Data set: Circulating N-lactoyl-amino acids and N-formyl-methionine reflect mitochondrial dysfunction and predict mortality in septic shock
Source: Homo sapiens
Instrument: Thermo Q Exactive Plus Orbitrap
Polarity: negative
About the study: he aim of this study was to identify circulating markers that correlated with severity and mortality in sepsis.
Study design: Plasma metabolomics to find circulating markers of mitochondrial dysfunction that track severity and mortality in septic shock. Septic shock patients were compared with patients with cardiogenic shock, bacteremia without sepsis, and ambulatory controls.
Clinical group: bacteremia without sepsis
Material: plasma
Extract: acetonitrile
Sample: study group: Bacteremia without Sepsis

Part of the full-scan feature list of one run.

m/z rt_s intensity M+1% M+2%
273.891 446 4.8e4 - -
247.985 446 2.2e4 - -
274.141 448 3.9e4 - -
80.917 448 2.5e4 - -
319.027 448 2.4e4 - -
281.011 448 2.2e4 - -
450.923 448 1.9e4 - -
368.919 450 3.0e4 - -
213.002 450 1.9e4 - -
246.981 452 3.4e5 - -
141.023 452 3.4e4 - -
116.929 454 6.0e5 - -
201.136 454 9.0e4 - -
183.016 454 4.3e4 - -
176.984 454 2.1e4 - -
221.053 454 2.0e4 - -
427.019 457 2.1e4 - -
181.010 458 6.5e5 5 -
286.974 458 1.3e5 - -
345.015 458 7.2e4 - -
204.913 458 4.9e4 - -
94.981 459 6.3e5 - -
182.032 459 2.7e5 - -
116.973 459 5.1e4 - -
72.993 461 1.0e5 - -
180.952 461 3.8e4 - -
215.033 461 3.1e4 - -
446.964 462 4.0e4 - -
216.919 462 1.9e4 - -
305.023 463 8.6e4 - -
246.959 463 2.2e4 - -
220.945 465 1.2e5 - -
386.943 465 2.5e4 - -
278.987 466 3.3e4 - -
450.980 466 2.1e4 - -
263.013 467 1.4e5 - -
220.887 467 2.7e4 - -
112.015 467 2.6e4 - -
116.929 469 7.3e5 - -
98.949 469 7.1e4 - -
302.948 469 6.4e4 - -
200.955 469 5.6e4 - -
254.961 469 2.8e4 - -
360.935 469 2.5e4 - -
304.939 469 2.4e4 - -
462.939 469 2.3e4 - -
328.985 470 1.3e5 - -
262.955 470 1.2e5 - -
384.951 470 3.4e4 - -
344.959 471 6.3e4 - -
167.021 471 5.4e4 - -
342.980 471 2.4e4 - -
252.925 471 2.3e4 - -
411.043 473 4.3e4 - -
360.990 473 2.6e4 - -
298.932 474 1.0e5 - -
200.986 474 9.1e4 - -
141.013 474 3.3e4 - -
387.027 474 3.1e4 - -
143.991 474 3.0e4 - -
426.961 474 2.7e4 - -
288.950 474 2.0e4 - -
282.958 475 2.2e5 - -
364.961 475 1.1e5 - -
380.935 475 5.3e4 - -
276.950 475 2.8e4 - -
402.917 475 2.6e4 - -
256.951 475 2.5e4 - -
136.962 475 2.3e4 - -
172.952 475 2.3e4 - -
314.906 475 1.9e4 - -
342.896 475 1.9e4 - -
196.984 476 5.4e4 - -
292.892 478 3.2e4 - -
278.932 478 3.1e4 - -
320.914 478 2.9e4 - -
141.023 478 2.4e4 - -
288.909 479 2.5e4 - -
187.120 480 6.2e4 - -
213.086 482 1.6e5 - -
397.048 482 4.4e4 - -
441.096 482 2.8e4 - -
136.937 482 1.9e4 - -
359.093 483 7.7e4 - -
419.114 483 6.1e4 - -
391.041 483 4.1e4 - -
173.095 483 3.8e4 - -
253.078 483 2.9e4 - -
457.070 483 2.3e4 - -
195.086 484 3.2e5 6 -
305.048 484 2.8e5 - -
369.198 484 2.2e5 12 -
277.090 484 2.1e5 9 -
337.111 484 1.6e5 11 -
375.067 484 1.2e5 - -
327.177 484 1.0e5 - -
451.202 484 7.3e4 - -
156.078 484 7.2e4 - -
178.059 484 6.0e4 - -
285.155 484 4.4e4 - -
489.158 484 3.9e4 - -
235.079 484 3.8e4 - -
311.146 484 3.6e4 - -
258.082 484 3.2e4 - -
198.991 484 2.9e4 - -
467.175 484 2.9e4 - -
306.047 484 2.8e4 - -
216.060 484 2.6e4 - -
391.181 484 2.6e4 - -
211.060 484 2.6e4 - -
533.204 484 2.5e4 - -
479.053 484 2.5e4 - -
409.180 484 2.1e4 - -
317.166 484 2.0e4 - -
333.045 484 1.9e4 - -
271.082 485 1.6e5 - -
347.216 485 8.7e4 - -
174.102 485 7.9e4 - -
171.075 485 6.4e4 - -
353.085 485 3.5e4 - -
299.074 485 3.3e4 - -
317.083 485 3.1e4 - -
385.173 485 2.2e4 - -
293.064 487 2.5e5 - -
145.091 487 7.6e4 - -
189.125 487 7.2e4 - -
231.063 487 3.5e4 - -
413.023 487 3.2e4 - -
487.178 487 3.1e4 - -
268.130 487 2.6e4 - -
521.328 487 2.6e4 - -
241.120 487 2.1e4 - -
201.027 487 2.0e4 - -
184.995 488 2.8e4 - -
127.051 488 2.8e4 - -
309.038 488 2.6e4 - -
159.066 488 2.5e4 - -
540.089 488 2.4e4 - -
509.160 488 2.3e4 - -
341.192 489 2.5e5 - -
293.176 489 1.8e5 19 -
299.170 489 9.9e4 - -
118.051 489 7.6e4 - -
423.195 489 6.9e4 - -
461.152 489 4.9e4 - -
132.080 489 3.6e4 - -
221.031 489 3.3e4 - -
178.072 489 2.9e4 - -
363.174 489 2.8e4 - -
144.030 489 2.5e4 - -
150.031 489 2.1e4 - -
172.965 489 1.9e4 - -
154.062 490 7.3e5 7 -
94.981 490 6.9e5 - -
159.114 490 3.4e5 8 -
325.162 490 1.1e5 - -
131.035 490 8.5e4 - -
104.036 490 7.5e4 - -
309.105 490 6.8e4 - -
397.041 490 5.9e4 - -
361.111 490 5.6e4 - -
203.057 490 4.4e4 - -
343.100 490 3.3e4 - -
379.030 490 3.2e4 - -
475.136 490 3.1e4 - -
131.079 490 3.0e4 - -
192.088 490 2.7e4 - -
178.984 490 2.5e4 - -
505.198 490 2.2e4 - -
252.979 490 1.9e4 - -
227.101 491 3.5e5 10 -
185.091 491 3.0e5 - -
313.186 491 2.9e5 11 -
265.057 491 2.4e5 - -
146.095 491 1.7e5 - -
267.094 491 1.5e5 - -
313.090 491 1.4e5 - -
331.100 491 8.1e4 - -
131.046 491 7.8e4 - -
230.076 491 7.4e4 - -
243.075 491 5.6e4 - -
331.182 491 5.6e4 - -
241.086 491 5.1e4 - -
251.042 491 4.9e4 - -
115.921 491 4.4e4 - -
95.981 491 3.7e4 - -
433.145 491 3.0e4 - -
283.068 491 3.0e4 - -
363.034 491 2.8e4 - -
398.124 491 2.4e4 - -
193.035 491 2.2e4 - -
353.179 491 2.0e4 - -
107.046 493 1.6e5 - -
347.060 493 9.7e4 - -
229.081 493 8.0e4 - -
349.097 493 6.3e4 - -
186.077 493 5.1e4 - -
146.966 493 5.0e4 - -
391.108 493 4.0e4 - -
197.093 493 3.9e4 - -
